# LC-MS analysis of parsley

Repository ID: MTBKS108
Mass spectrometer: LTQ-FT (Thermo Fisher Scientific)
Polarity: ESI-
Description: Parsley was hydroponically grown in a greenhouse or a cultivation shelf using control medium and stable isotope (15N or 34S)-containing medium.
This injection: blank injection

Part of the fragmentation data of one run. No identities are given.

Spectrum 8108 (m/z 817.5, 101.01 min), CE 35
<peaks>
    mz:537.3 ab:100
    mz:561.3 ab:52
    mz:538.4 ab:8
    mz:562.3 ab:7
    mz:555.3 ab:4
    mz:799.8 ab:4
    mz:773.7 ab:3
    mz:772.9 ab:3
    mz:579.4 ab:2
</peaks>

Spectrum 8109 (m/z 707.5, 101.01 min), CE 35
<peaks>
    mz:279.3 ab:100
    mz:277.2 ab:62
    mz:689.6 ab:58
    mz:688.6 ab:30
    mz:663.6 ab:26
    mz:647.6 ab:23
    mz:653.4 ab:15
    mz:445.3 ab:12
    mz:648.7 ab:10
    mz:447.4 ab:10
    mz:662.6 ab:10
    mz:645.6 ab:9
    mz:671.3 ab:8
    mz:649.6 ab:8
    mz:687.0 ab:8
    mz:591.6 ab:7
    mz:619.5 ab:6
    mz:661.8 ab:6
    mz:278.6 ab:5
    mz:673.9 ab:5
    mz:677.7 ab:5
    mz:603.7 ab:5
</peaks>

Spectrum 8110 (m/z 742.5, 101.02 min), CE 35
<peaks>
    mz:412.3 ab:100
    mz:724.6 ab:14
    mz:723.6 ab:6
</peaks>

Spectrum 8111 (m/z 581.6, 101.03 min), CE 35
<peaks>
    mz:563.6 ab:100
    mz:537.4 ab:32
    mz:521.5 ab:28
    mz:562.9 ab:27
    mz:519.5 ab:25
    mz:545.4 ab:19
    mz:523.5 ab:16
    mz:527.3 ab:16
    mz:547.6 ab:14
    mz:518.7 ab:9
    mz:538.1 ab:9
    mz:564.5 ab:9
    mz:535.5 ab:8
    mz:281.0 ab:7
    mz:581.3 ab:7
    mz:539.5 ab:7
    mz:477.6 ab:6
    mz:479.3 ab:6
    mz:536.6 ab:6
    mz:331.1 ab:6
    mz:501.5 ab:6
    mz:493.4 ab:6
</peaks>

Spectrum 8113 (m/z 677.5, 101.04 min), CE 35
<peaks>
    mz:659.8 ab:100
    mz:660.7 ab:60
    mz:633.8 ab:48
    mz:615.8 ab:43
    mz:634.6 ab:40
    mz:619.6 ab:16
    mz:616.6 ab:13
    mz:632.4 ab:11
    mz:661.7 ab:11
    mz:641.6 ab:11
    mz:631.6 ab:10
    mz:604.4 ab:8
    mz:642.6 ab:8
    mz:507.6 ab:7
    mz:559.5 ab:7
    mz:658.7 ab:7
    mz:663.4 ab:6
    mz:620.6 ab:6
    mz:621.6 ab:6
    mz:648.7 ab:6
    mz:548.5 ab:5
    mz:590.5 ab:5
</peaks>

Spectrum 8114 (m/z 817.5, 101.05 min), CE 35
<peaks>
    mz:537.3 ab:100
    mz:561.3 ab:52
    mz:538.4 ab:10
    mz:562.4 ab:6
    mz:799.7 ab:6
    mz:773.5 ab:6
    mz:798.5 ab:3
</peaks>

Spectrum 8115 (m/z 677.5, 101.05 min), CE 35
<peaks>
    mz:661.6 ab:100
    mz:660.8 ab:27
    mz:635.6 ab:20
    mz:643.6 ab:19
    mz:634.7 ab:18
    mz:616.9 ab:16
    mz:633.4 ab:15
    mz:621.0 ab:14
    mz:619.5 ab:13
    mz:617.7 ab:11
    mz:591.5 ab:10
    mz:592.9 ab:10
    mz:563.6 ab:9
    mz:643.0 ab:8
    mz:537.5 ab:8
    mz:605.7 ab:8
    mz:549.7 ab:7
    mz:589.4 ab:7
    mz:662.6 ab:6
    mz:577.6 ab:6
    mz:279.3 ab:5
    mz:579.7 ab:5
</peaks>

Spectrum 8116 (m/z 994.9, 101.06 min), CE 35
<peaks>
    mz:976.5 ab:100
    mz:884.6 ab:77
    mz:929.0 ab:57
    mz:994.8 ab:56
    mz:933.4 ab:35
    mz:724.2 ab:34
    mz:948.6 ab:29
    mz:859.1 ab:26
    mz:625.6 ab:26
    mz:608.6 ab:25
    mz:723.6 ab:24
    mz:977.5 ab:24
    mz:330.3 ab:22
    mz:818.7 ab:22
    mz:951.8 ab:21
    mz:919.6 ab:18
    mz:411.3 ab:15
    mz:937.0 ab:12
    mz:318.4 ab:10
    mz:626.6 ab:10
    mz:505.2 ab:8
    mz:738.6 ab:7
</peaks>

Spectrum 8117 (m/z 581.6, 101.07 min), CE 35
<peaks>
    mz:563.5 ab:100
    mz:521.6 ab:25
    mz:537.6 ab:25
    mz:519.6 ab:20
    mz:562.8 ab:16
    mz:535.5 ab:14
    mz:523.5 ab:12
    mz:547.5 ab:11
    mz:545.5 ab:10
    mz:493.5 ab:8
    mz:281.0 ab:8
    mz:527.4 ab:7
    mz:451.4 ab:7
    mz:518.7 ab:6
    mz:536.6 ab:5
    mz:381.0 ab:5
    mz:520.8 ab:5
    mz:507.3 ab:5
    mz:564.6 ab:5
    mz:581.5 ab:5
    mz:465.4 ab:4
    mz:565.5 ab:4
</peaks>

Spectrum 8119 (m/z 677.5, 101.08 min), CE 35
<peaks>
    mz:659.7 ab:100
    mz:615.5 ab:43
    mz:633.7 ab:35
    mz:641.6 ab:25
    mz:631.5 ab:24
    mz:658.9 ab:24
    mz:632.9 ab:20
    mz:619.5 ab:16
    mz:612.9 ab:11
    mz:617.7 ab:9
    mz:616.9 ab:8
    mz:593.0 ab:6
    mz:521.4 ab:6
    mz:623.5 ab:6
    mz:589.2 ab:6
    mz:605.5 ab:5
    mz:591.1 ab:4
    mz:565.7 ab:4
    mz:587.7 ab:4
    mz:526.0 ab:4
    mz:519.5 ab:4
    mz:393.4 ab:4
</peaks>

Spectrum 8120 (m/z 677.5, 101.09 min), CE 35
<peaks>
    mz:659.6 ab:100
    mz:660.8 ab:84
    mz:633.7 ab:41
    mz:634.6 ab:29
    mz:615.7 ab:28
    mz:616.7 ab:25
    mz:661.6 ab:19
    mz:641.9 ab:15
    mz:631.6 ab:12
    mz:632.7 ab:10
    mz:551.0 ab:8
    mz:644.6 ab:7
    mz:617.8 ab:7
    mz:619.9 ab:7
    mz:590.6 ab:7
    mz:620.6 ab:6
    mz:647.9 ab:6
    mz:618.9 ab:6
    mz:524.8 ab:6
    mz:636.6 ab:6
    mz:642.7 ab:5
    mz:566.7 ab:5
</peaks>

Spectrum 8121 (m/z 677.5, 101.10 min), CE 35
<peaks>
    mz:661.5 ab:100
    mz:660.6 ab:34
    mz:619.5 ab:23
    mz:643.7 ab:20
    mz:633.0 ab:17
    mz:635.6 ab:16
    mz:621.5 ab:14
    mz:617.6 ab:13
    mz:633.8 ab:11
    mz:616.6 ab:10
    mz:591.6 ab:9
    mz:507.8 ab:8
    mz:575.6 ab:8
    mz:634.7 ab:7
    mz:563.7 ab:7
    mz:605.4 ab:6
    mz:589.3 ab:6
    mz:600.0 ab:6
    mz:620.5 ab:5
    mz:509.2 ab:5
    mz:649.6 ab:4
    mz:241.1 ab:4
</peaks>

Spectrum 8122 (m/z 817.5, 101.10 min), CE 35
<peaks>
    mz:537.3 ab:100
    mz:561.4 ab:51
    mz:538.4 ab:9
    mz:773.6 ab:5
    mz:799.7 ab:5
    mz:562.4 ab:4
    mz:772.7 ab:3
    mz:755.8 ab:3
    mz:579.4 ab:2
</peaks>

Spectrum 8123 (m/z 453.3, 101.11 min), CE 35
<peaks>
    mz:407.3 ab:100
    mz:435.3 ab:26
    mz:391.4 ab:13
    mz:409.4 ab:7
    mz:395.3 ab:4
    mz:408.5 ab:2
</peaks>

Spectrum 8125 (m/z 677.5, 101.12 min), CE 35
<peaks>
    mz:659.6 ab:100
    mz:633.7 ab:52
    mz:632.9 ab:31
    mz:615.6 ab:28
    mz:658.9 ab:21
    mz:641.6 ab:20
    mz:631.7 ab:16
    mz:617.7 ab:12
    mz:619.7 ab:11
    mz:603.7 ab:8
    mz:613.0 ab:8
    mz:439.2 ab:7
    mz:593.2 ab:6
    mz:614.8 ab:6
    mz:507.4 ab:5
    mz:573.5 ab:5
    mz:616.8 ab:5
    mz:649.5 ab:5
    mz:508.4 ab:5
    mz:613.9 ab:4
    mz:563.4 ab:4
    mz:381.4 ab:4
</peaks>

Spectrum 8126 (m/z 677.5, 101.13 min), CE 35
<peaks>
    mz:661.6 ab:100
    mz:660.7 ab:36
    mz:635.6 ab:26
    mz:619.6 ab:23
    mz:617.6 ab:17
    mz:616.7 ab:14
    mz:643.7 ab:11
    mz:634.7 ab:10
    mz:633.7 ab:10
    mz:507.7 ab:9
    mz:563.6 ab:9
    mz:621.6 ab:9
    mz:591.5 ab:7
    mz:618.6 ab:7
    mz:632.6 ab:7
    mz:271.3 ab:7
    mz:669.1 ab:7
    mz:631.3 ab:6
    mz:642.8 ab:6
    mz:589.5 ab:5
    mz:593.1 ab:5
    mz:662.5 ab:5
</peaks>

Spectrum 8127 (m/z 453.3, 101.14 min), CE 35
<peaks>
    mz:407.4 ab:100
    mz:435.4 ab:32
    mz:391.4 ab:18
    mz:409.4 ab:8
    mz:395.4 ab:6
    mz:417.4 ab:4
    mz:393.4 ab:3
    mz:434.4 ab:3
    mz:408.4 ab:2
</peaks>

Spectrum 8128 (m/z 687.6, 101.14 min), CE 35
<peaks>
    mz:643.6 ab:100
    mz:645.5 ab:61
    mz:671.5 ab:38
    mz:605.0 ab:34
    mz:642.9 ab:32
    mz:629.5 ab:22
    mz:653.6 ab:21
    mz:621.5 ab:12
    mz:624.9 ab:12
    mz:627.8 ab:9
    mz:669.1 ab:9
    mz:669.9 ab:7
    mz:661.6 ab:7
    mz:617.2 ab:7
    mz:646.7 ab:6
    mz:673.5 ab:6
    mz:672.5 ab:6
    mz:587.9 ab:6
    mz:613.6 ab:5
    mz:345.1 ab:5
    mz:635.6 ab:4
    mz:609.5 ab:4
</peaks>

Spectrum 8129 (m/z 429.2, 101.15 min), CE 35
<peaks>
    mz:411.3 ab:100
    mz:410.6 ab:22
    mz:414.3 ab:20
    mz:393.2 ab:18
    mz:158.9 ab:14
    mz:177.0 ab:9
    mz:396.2 ab:9
    mz:175.9 ab:8
    mz:409.4 ab:8
    mz:160.9 ab:7
    mz:143.8 ab:7
    mz:413.7 ab:5
    mz:366.4 ab:5
    mz:162.0 ab:5
    mz:159.9 ab:4
    mz:368.3 ab:3
    mz:384.9 ab:3
    mz:399.1 ab:2
    mz:370.2 ab:2
</peaks>

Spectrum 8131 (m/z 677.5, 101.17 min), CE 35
<peaks>
    mz:659.7 ab:100
    mz:633.7 ab:50
    mz:615.7 ab:49
    mz:617.3 ab:24
    mz:631.4 ab:21
    mz:632.6 ab:19
    mz:641.3 ab:17
    mz:619.4 ab:15
    mz:658.5 ab:14
    mz:591.6 ab:14
    mz:613.1 ab:10
    mz:593.1 ab:9
    mz:571.6 ab:8
    mz:623.4 ab:7
    mz:589.6 ab:7
    mz:603.7 ab:7
    mz:507.2 ab:6
    mz:585.7 ab:6
    mz:641.9 ab:5
    mz:547.6 ab:5
    mz:475.3 ab:5
    mz:561.6 ab:5
</peaks>

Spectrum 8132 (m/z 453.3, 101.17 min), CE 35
<peaks>
    mz:407.3 ab:100
    mz:435.5 ab:19
    mz:391.5 ab:10
    mz:409.4 ab:7
    mz:434.8 ab:7
    mz:395.4 ab:6
    mz:417.4 ab:4
    mz:408.3 ab:3
    mz:393.5 ab:2
</peaks>

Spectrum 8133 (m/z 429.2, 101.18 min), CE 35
<peaks>
    mz:411.3 ab:100
    mz:410.6 ab:25
    mz:393.2 ab:24
    mz:414.4 ab:24
    mz:158.9 ab:15
    mz:176.0 ab:12
    mz:396.3 ab:12
    mz:144.0 ab:12
    mz:161.0 ab:9
    mz:161.9 ab:7
    mz:399.2 ab:6
    mz:409.3 ab:5
    mz:177.0 ab:5
    mz:366.4 ab:5
    mz:385.4 ab:3
    mz:143.0 ab:3
    mz:368.5 ab:3
    mz:384.5 ab:3
    mz:354.4 ab:3
    mz:413.6 ab:2
    mz:367.5 ab:2
    mz:369.3 ab:2
</peaks>

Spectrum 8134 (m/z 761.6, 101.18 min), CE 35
<peaks>
    mz:761.6 ab:100
    mz:743.5 ab:52
    mz:717.7 ab:29
    mz:745.6 ab:24
    mz:507.2 ab:23
    mz:508.3 ab:20
    mz:746.6 ab:16
    mz:741.0 ab:16
    mz:701.5 ab:15
    mz:744.5 ab:14
    mz:715.6 ab:9
    mz:742.3 ab:9
    mz:699.6 ab:9
    mz:725.1 ab:7
    mz:647.5 ab:7
    mz:725.8 ab:6
    mz:509.3 ab:6
    mz:703.6 ab:5
    mz:684.7 ab:5
    mz:726.6 ab:5
    mz:673.7 ab:5
    mz:431.2 ab:4
</peaks>

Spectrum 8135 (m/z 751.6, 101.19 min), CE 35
<peaks>
    mz:733.7 ab:100
    mz:715.5 ab:99
    mz:732.7 ab:90
    mz:731.0 ab:51
    mz:690.8 ab:36
    mz:693.6 ab:27
    mz:707.5 ab:25
    mz:736.3 ab:25
    mz:691.6 ab:25
    mz:688.7 ab:21
    mz:689.6 ab:20
    mz:705.6 ab:19
    mz:692.8 ab:18
    mz:663.1 ab:16
    mz:647.6 ab:16
    mz:497.2 ab:14
    mz:677.5 ab:13
    mz:717.5 ab:13
    mz:671.3 ab:13
    mz:686.8 ab:12
    mz:706.5 ab:12
    mz:577.4 ab:10
</peaks>

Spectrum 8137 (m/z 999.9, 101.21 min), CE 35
<peaks>
    mz:982.6 ab:100
    mz:981.5 ab:68
    mz:999.8 ab:59
    mz:625.3 ab:24
    mz:972.5 ab:19
    mz:867.9 ab:19
    mz:781.3 ab:18
    mz:626.5 ab:15
    mz:983.3 ab:14
    mz:582.4 ab:11
    mz:823.6 ab:9
    mz:671.0 ab:7
    mz:728.5 ab:6
    mz:896.3 ab:6
    mz:525.7 ab:5
</peaks>

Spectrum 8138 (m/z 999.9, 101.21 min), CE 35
<peaks>
    mz:982.6 ab:100
    mz:956.1 ab:23
    mz:983.7 ab:23
    mz:957.1 ab:13
    mz:965.7 ab:12
    mz:455.2 ab:11
    mz:958.6 ab:10
    mz:846.3 ab:9
    mz:954.8 ab:8
    mz:967.4 ab:8
    mz:897.0 ab:8
    mz:942.5 ab:7
    mz:961.6 ab:7
    mz:624.5 ab:6
    mz:962.7 ab:5
</peaks>

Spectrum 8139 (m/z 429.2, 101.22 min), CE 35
<peaks>
    mz:411.2 ab:100
    mz:414.4 ab:20
    mz:393.3 ab:16
    mz:410.3 ab:12
    mz:158.9 ab:9
    mz:143.9 ab:9
    mz:175.9 ab:9
    mz:161.0 ab:8
    mz:396.2 ab:7
    mz:177.0 ab:4
    mz:162.0 ab:4
    mz:366.3 ab:3
    mz:399.3 ab:3
    mz:159.9 ab:3
    mz:369.3 ab:3
    mz:143.0 ab:3
    mz:144.8 ab:3
    mz:385.3 ab:2
</peaks>

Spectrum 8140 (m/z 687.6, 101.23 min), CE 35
<peaks>
    mz:643.7 ab:100
    mz:671.6 ab:47
    mz:642.9 ab:45
    mz:645.5 ab:40
    mz:604.9 ab:23
    mz:653.2 ab:15
    mz:629.7 ab:13
    mz:609.2 ab:9
    mz:625.2 ab:8
    mz:577.4 ab:7
    mz:591.4 ab:7
    mz:489.8 ab:6
    mz:627.5 ab:6
    mz:605.6 ab:6
    mz:631.5 ab:6
    mz:628.8 ab:6
    mz:672.8 ab:6
    mz:633.4 ab:5
    mz:379.6 ab:5
    mz:673.9 ab:5
    mz:391.3 ab:5
    mz:525.7 ab:5
</peaks>

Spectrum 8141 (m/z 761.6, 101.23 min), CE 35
<peaks>
    mz:761.5 ab:100
    mz:743.5 ab:52
    mz:507.3 ab:41
    mz:745.5 ab:30
    mz:717.5 ab:28
    mz:741.1 ab:25
    mz:744.5 ab:24
    mz:746.7 ab:17
    mz:699.7 ab:15
    mz:725.4 ab:12
    mz:701.6 ab:10
    mz:663.5 ab:8
    mz:715.8 ab:8
    mz:715.2 ab:8
    mz:703.7 ab:7
    mz:508.4 ab:7
    mz:722.4 ab:7
    mz:674.7 ab:6
    mz:687.4 ab:6
    mz:633.5 ab:6
    mz:689.8 ab:5
    mz:493.4 ab:4
</peaks>

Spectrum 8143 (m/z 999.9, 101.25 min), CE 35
<peaks>
    mz:981.6 ab:100
    mz:982.5 ab:76
    mz:999.8 ab:70
    mz:887.6 ab:12
    mz:754.0 ab:11
    mz:653.5 ab:10
    mz:972.0 ab:9
    mz:852.3 ab:9
    mz:963.8 ab:9
    mz:479.5 ab:8
    mz:630.4 ab:7
    mz:730.6 ab:7
    mz:983.6 ab:6
    mz:729.6 ab:6
    mz:967.6 ab:5
    mz:955.5 ab:4
    mz:842.0 ab:3
    mz:415.0 ab:3
    mz:941.8 ab:3
    mz:993.6 ab:3
    mz:925.8 ab:3
    mz:759.0 ab:3
</peaks>

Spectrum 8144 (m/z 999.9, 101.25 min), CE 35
<peaks>
    mz:982.4 ab:100
    mz:983.4 ab:73
    mz:973.2 ab:29
    mz:669.4 ab:24
    mz:940.8 ab:24
    mz:921.4 ab:20
    mz:818.7 ab:19
    mz:770.6 ab:19
    mz:984.1 ab:19
    mz:762.6 ab:13
    mz:992.8 ab:11
    mz:997.5 ab:11
    mz:810.9 ab:10
    mz:827.9 ab:9
    mz:958.9 ab:9
    mz:956.8 ab:7
    mz:884.2 ab:6
    mz:670.4 ab:6
    mz:938.0 ab:6
    mz:339.2 ab:6
    mz:913.5 ab:5
    mz:631.0 ab:3
</peaks>

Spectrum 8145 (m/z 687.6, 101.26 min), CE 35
<peaks>
    mz:643.7 ab:100
    mz:671.5 ab:39
    mz:645.7 ab:31
    mz:605.0 ab:21
    mz:645.1 ab:14
    mz:653.5 ab:14
    mz:672.6 ab:10
    mz:621.4 ab:8
    mz:585.6 ab:8
    mz:629.7 ab:8
    mz:627.7 ab:8
    mz:592.0 ab:7
    mz:580.8 ab:6
    mz:537.0 ab:6
    mz:642.7 ab:5
    mz:599.4 ab:5
    mz:463.2 ab:5
    mz:601.8 ab:4
    mz:461.2 ab:4
    mz:535.2 ab:4
    mz:341.4 ab:4
    mz:680.7 ab:4
</peaks>

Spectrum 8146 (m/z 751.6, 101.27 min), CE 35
<peaks>
    mz:715.5 ab:100
    mz:733.7 ab:87
    mz:732.7 ab:50
    mz:731.1 ab:44
    mz:707.5 ab:32
    mz:689.8 ab:26
    mz:705.6 ab:25
    mz:691.7 ab:23
    mz:706.7 ab:22
    mz:688.8 ab:13
    mz:717.6 ab:12
    mz:635.3 ab:11
    mz:497.3 ab:10
    mz:693.7 ab:10
    mz:509.4 ab:9
    mz:535.2 ab:9
    mz:678.0 ab:8
    mz:692.8 ab:8
    mz:603.6 ab:8
    mz:663.5 ab:8
    mz:667.3 ab:7
    mz:710.9 ab:7
</peaks>

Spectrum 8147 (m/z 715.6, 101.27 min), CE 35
<peaks>
    mz:699.6 ab:100
    mz:461.4 ab:40
    mz:669.6 ab:2
    mz:697.4 ab:2
</peaks>

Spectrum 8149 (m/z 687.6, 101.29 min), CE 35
<peaks>
    mz:641.6 ab:100
    mz:669.4 ab:5
</peaks>

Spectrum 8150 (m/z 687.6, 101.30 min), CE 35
<peaks>
    mz:642.7 ab:100
    mz:641.7 ab:16
    mz:670.4 ab:10
    mz:671.4 ab:8
    mz:672.3 ab:5
    mz:644.1 ab:4
    mz:650.2 ab:3
    mz:584.5 ab:3
    mz:614.5 ab:2
    mz:644.8 ab:2
    mz:462.4 ab:2
    mz:620.4 ab:2
</peaks>

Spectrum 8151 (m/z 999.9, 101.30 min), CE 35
<peaks>
    mz:981.4 ab:100
    mz:982.5 ab:75
    mz:999.7 ab:35
    mz:941.4 ab:29
    mz:971.4 ab:13
    mz:964.7 ab:11
    mz:959.6 ab:10
    mz:914.6 ab:10
    mz:814.6 ab:9
    mz:980.8 ab:7
    mz:899.8 ab:7
    mz:979.7 ab:7
    mz:951.8 ab:5
    mz:611.6 ab:5
    mz:781.0 ab:5
    mz:320.8 ab:4
    mz:645.4 ab:4
    mz:963.4 ab:3
    mz:631.9 ab:3
</peaks>

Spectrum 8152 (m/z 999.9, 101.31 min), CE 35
<peaks>
    mz:982.6 ab:100
    mz:983.2 ab:47
    mz:869.1 ab:40
    mz:983.9 ab:31
    mz:953.6 ab:28
    mz:670.0 ab:23
    mz:607.6 ab:22
    mz:861.4 ab:21
    mz:926.8 ab:19
    mz:982.0 ab:19
    mz:938.8 ab:17
    mz:941.8 ab:16
    mz:345.1 ab:16
    mz:439.2 ab:13
    mz:932.4 ab:13
    mz:826.2 ab:12
    mz:873.9 ab:11
    mz:889.8 ab:11
    mz:980.1 ab:11
    mz:913.8 ab:10
    mz:374.2 ab:10
    mz:598.5 ab:7
</peaks>

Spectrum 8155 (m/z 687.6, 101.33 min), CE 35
<peaks>
    mz:641.6 ab:100
    mz:669.6 ab:4
</peaks>

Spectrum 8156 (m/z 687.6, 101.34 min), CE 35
<peaks>
    mz:642.6 ab:100
    mz:641.5 ab:10
    mz:670.3 ab:6
    mz:644.3 ab:5
    mz:643.6 ab:5
    mz:671.8 ab:5
    mz:645.8 ab:5
    mz:669.5 ab:3
    mz:609.2 ab:2
    mz:628.6 ab:2
</peaks>

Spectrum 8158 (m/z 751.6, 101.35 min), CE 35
<peaks>
    mz:733.6 ab:100
    mz:715.5 ab:71
    mz:732.7 ab:34
    mz:689.6 ab:25
    mz:691.2 ab:24
    mz:705.0 ab:17
    mz:692.4 ab:15
    mz:730.9 ab:14
    mz:736.4 ab:13
    mz:717.5 ab:13
    mz:705.9 ab:12
    mz:677.7 ab:11
    mz:707.8 ab:11
    mz:707.0 ab:11
    mz:565.6 ab:10
    mz:498.2 ab:10
    mz:663.4 ab:10
    mz:693.8 ab:9
    mz:714.9 ab:9
    mz:635.5 ab:8
    mz:563.9 ab:7
    mz:423.4 ab:6
</peaks>

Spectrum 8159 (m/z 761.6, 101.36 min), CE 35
<peaks>
    mz:761.6 ab:100
    mz:743.6 ab:57
    mz:507.3 ab:43
    mz:717.8 ab:33
    mz:746.6 ab:24
    mz:508.4 ab:22
    mz:745.6 ab:19
    mz:740.9 ab:18
    mz:715.3 ab:17
    mz:744.7 ab:14
    mz:725.7 ab:14
    mz:742.5 ab:14
    mz:716.8 ab:13
    mz:703.5 ab:10
    mz:701.5 ab:8
    mz:681.5 ab:5
    mz:699.6 ab:5
    mz:631.5 ab:5
    mz:563.2 ab:5
    mz:535.4 ab:5
    mz:673.6 ab:4
    mz:591.6 ab:4
</peaks>

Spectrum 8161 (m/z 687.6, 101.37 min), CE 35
<peaks>
    mz:641.7 ab:100
    mz:641.1 ab:5
    mz:643.7 ab:3
    mz:669.4 ab:2
    mz:671.8 ab:2
</peaks>

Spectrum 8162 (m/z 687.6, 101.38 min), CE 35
<peaks>
    mz:642.5 ab:100
    mz:671.5 ab:9
    mz:580.9 ab:4
    mz:669.5 ab:3
    mz:616.5 ab:3
    mz:670.6 ab:3
    mz:652.1 ab:3
    mz:644.9 ab:2
</peaks>

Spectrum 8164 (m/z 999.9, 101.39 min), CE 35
<peaks>
    mz:983.5 ab:100
    mz:984.3 ab:32
    mz:958.3 ab:20
    mz:969.3 ab:18
    mz:955.5 ab:17
    mz:841.1 ab:17
    mz:956.9 ab:16
    mz:898.2 ab:16
    mz:971.8 ab:15
    mz:985.1 ab:15
    mz:343.2 ab:13
    mz:669.5 ab:13
    mz:670.4 ab:12
    mz:793.1 ab:11
    mz:913.3 ab:11
    mz:997.9 ab:11
    mz:830.0 ab:11
    mz:996.4 ab:9
    mz:555.8 ab:8
    mz:548.1 ab:8
    mz:671.4 ab:6
    mz:743.6 ab:6
</peaks>

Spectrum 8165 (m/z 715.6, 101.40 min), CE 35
<peaks>
    mz:699.6 ab:100
    mz:461.3 ab:48
</peaks>

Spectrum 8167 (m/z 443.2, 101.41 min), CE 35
<peaks>
    mz:425.3 ab:100
    mz:387.4 ab:62
    mz:424.4 ab:48
    mz:399.3 ab:34
    mz:382.5 ab:32
    mz:383.3 ab:31
    mz:407.3 ab:27
    mz:293.1 ab:24
    mz:381.4 ab:24
    mz:389.3 ab:23
    mz:380.5 ab:22
    mz:397.4 ab:13
    mz:355.6 ab:12
    mz:385.3 ab:12
    mz:409.5 ab:11
    mz:369.4 ab:11
    mz:353.5 ab:9
    mz:401.4 ab:8
    mz:324.0 ab:8
    mz:415.5 ab:7
    mz:374.2 ab:7
    mz:411.5 ab:7
</peaks>

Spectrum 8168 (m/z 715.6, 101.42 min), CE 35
<peaks>
    mz:699.6 ab:100
    mz:461.4 ab:40
    mz:669.5 ab:2
</peaks>

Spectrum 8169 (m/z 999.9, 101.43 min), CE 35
<peaks>
    mz:983.5 ab:100
    mz:521.8 ab:46
    mz:984.6 ab:40
    mz:769.3 ab:19
    mz:958.3 ab:18
    mz:745.9 ab:16
    mz:833.5 ab:13
    mz:871.7 ab:12
    mz:981.3 ab:11
    mz:925.4 ab:11
    mz:974.7 ab:9
    mz:855.3 ab:9
    mz:379.4 ab:8
    mz:764.6 ab:8
    mz:819.7 ab:7
    mz:591.7 ab:7
    mz:929.7 ab:7
    mz:599.6 ab:7
    mz:832.0 ab:6
    mz:619.6 ab:6
    mz:966.2 ab:6
    mz:873.6 ab:6
</peaks>

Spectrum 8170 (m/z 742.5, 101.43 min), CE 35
<peaks>
    mz:412.2 ab:100
    mz:724.5 ab:13
    mz:723.6 ab:3
</peaks>

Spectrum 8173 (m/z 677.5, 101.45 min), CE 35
<peaks>
    mz:659.7 ab:100
    mz:660.7 ab:51
    mz:633.8 ab:44
    mz:615.6 ab:44
    mz:634.6 ab:24
    mz:616.6 ab:14
    mz:642.6 ab:13
    mz:632.3 ab:11
    mz:617.6 ab:10
    mz:631.7 ab:10
    mz:641.6 ab:9
    mz:592.2 ab:9
    mz:619.7 ab:6
    mz:618.5 ab:6
    mz:593.1 ab:6
    mz:588.4 ab:6
    mz:635.6 ab:5
    mz:620.4 ab:5
    mz:598.6 ab:5
    mz:580.7 ab:5
    mz:589.7 ab:4
    mz:614.0 ab:4
</peaks>

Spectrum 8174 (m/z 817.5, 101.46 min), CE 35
<peaks>
    mz:537.3 ab:100
    mz:561.3 ab:53
    mz:538.5 ab:12
    mz:799.4 ab:9
    mz:773.8 ab:5
    mz:757.2 ab:3
    mz:579.4 ab:3
    mz:555.4 ab:2
    mz:255.3 ab:2
    mz:772.8 ab:2
</peaks>

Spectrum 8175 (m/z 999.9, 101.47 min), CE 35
<peaks>
    mz:983.6 ab:100
    mz:871.4 ab:46
    mz:985.0 ab:30
    mz:958.1 ab:29
    mz:509.4 ab:23
    mz:984.4 ab:22
    mz:835.0 ab:22
    mz:862.1 ab:21
    mz:822.2 ab:15
    mz:899.7 ab:14
    mz:561.8 ab:14
    mz:767.6 ab:12
    mz:671.4 ab:11
    mz:817.6 ab:10
    mz:741.7 ab:9
    mz:927.8 ab:9
    mz:655.6 ab:8
</peaks>

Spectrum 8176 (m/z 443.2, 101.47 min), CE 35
<peaks>
    mz:425.4 ab:100
    mz:387.4 ab:72
    mz:389.3 ab:33
    mz:424.3 ab:33
    mz:407.3 ab:31
    mz:293.0 ab:27
    mz:383.4 ab:23
    mz:382.4 ab:20
    mz:399.3 ab:19
    mz:380.6 ab:15
    mz:341.0 ab:15
    mz:381.4 ab:14
    mz:327.1 ab:13
    mz:397.4 ab:13
    mz:355.5 ab:13
    mz:297.3 ab:10
    mz:369.5 ab:10
    mz:353.2 ab:9
    mz:255.2 ab:9
    mz:361.7 ab:8
    mz:281.2 ab:7
    mz:315.3 ab:7
</peaks>

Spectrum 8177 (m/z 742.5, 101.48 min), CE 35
<peaks>
    mz:412.2 ab:100
    mz:724.6 ab:13
    mz:723.7 ab:4
</peaks>

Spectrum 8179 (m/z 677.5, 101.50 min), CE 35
<peaks>
    mz:659.6 ab:100
    mz:660.6 ab:51
    mz:634.6 ab:35
    mz:615.7 ab:28
    mz:631.8 ab:28
    mz:616.7 ab:26
    mz:633.8 ab:15
    mz:591.7 ab:14
    mz:620.6 ab:11
    mz:619.4 ab:11
    mz:617.8 ab:9
    mz:593.0 ab:9
    mz:588.7 ab:9
    mz:618.5 ab:9
    mz:632.7 ab:8
    mz:603.9 ab:8
    mz:661.6 ab:8
    mz:635.7 ab:7
    mz:641.9 ab:7
    mz:650.7 ab:7
    mz:610.6 ab:6
    mz:642.7 ab:5
</peaks>

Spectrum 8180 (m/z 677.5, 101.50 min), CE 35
<peaks>
    mz:661.6 ab:100
    mz:660.8 ab:53
    mz:619.6 ab:32
    mz:616.7 ab:24
    mz:643.4 ab:23
    mz:617.6 ab:20
    mz:634.9 ab:19
    mz:635.6 ab:14
    mz:621.6 ab:13
    mz:579.5 ab:10
    mz:599.4 ab:10
    mz:589.7 ab:8
    mz:620.8 ab:8
    mz:593.2 ab:8
    mz:632.9 ab:7
    mz:591.6 ab:7
    mz:658.8 ab:7
    mz:645.3 ab:6
    mz:577.5 ab:6
    mz:633.7 ab:6
    mz:651.8 ab:6
    mz:575.6 ab:6
</peaks>

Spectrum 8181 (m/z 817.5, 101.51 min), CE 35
<peaks>
    mz:537.3 ab:100
    mz:561.3 ab:35
    mz:773.7 ab:9
    mz:538.3 ab:9
    mz:562.2 ab:7
    mz:799.8 ab:5
    mz:799.1 ab:5
</peaks>

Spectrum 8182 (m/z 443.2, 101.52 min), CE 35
<peaks>
    mz:425.4 ab:100
    mz:387.4 ab:81
    mz:424.6 ab:49
    mz:383.3 ab:45
    mz:381.4 ab:36
    mz:382.4 ab:35
    mz:407.3 ab:34
    mz:399.4 ab:31
    mz:293.1 ab:28
    mz:357.0 ab:21
    mz:285.2 ab:16
    mz:409.4 ab:15
    mz:380.5 ab:15
    mz:243.1 ab:14
    mz:297.3 ab:12
    mz:369.3 ab:12
    mz:321.2 ab:10
    mz:385.2 ab:10
    mz:355.3 ab:9
    mz:241.2 ab:9
    mz:405.4 ab:9
    mz:341.2 ab:8
</peaks>

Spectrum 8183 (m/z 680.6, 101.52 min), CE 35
<peaks>
    mz:662.7 ab:100
    mz:661.6 ab:73
    mz:617.9 ab:17
    mz:634.4 ab:15
    mz:619.8 ab:15
    mz:620.7 ab:14
    mz:636.1 ab:14
    mz:606.5 ab:13
    mz:644.6 ab:12
    mz:636.9 ab:11
    mz:605.6 ab:11
    mz:663.6 ab:10
    mz:618.6 ab:9
    mz:431.3 ab:8
    mz:633.7 ab:8
    mz:281.1 ab:7
    mz:622.7 ab:7
    mz:550.5 ab:7
    mz:331.2 ab:7
    mz:621.6 ab:6
    mz:506.2 ab:5
    mz:481.1 ab:5
</peaks>
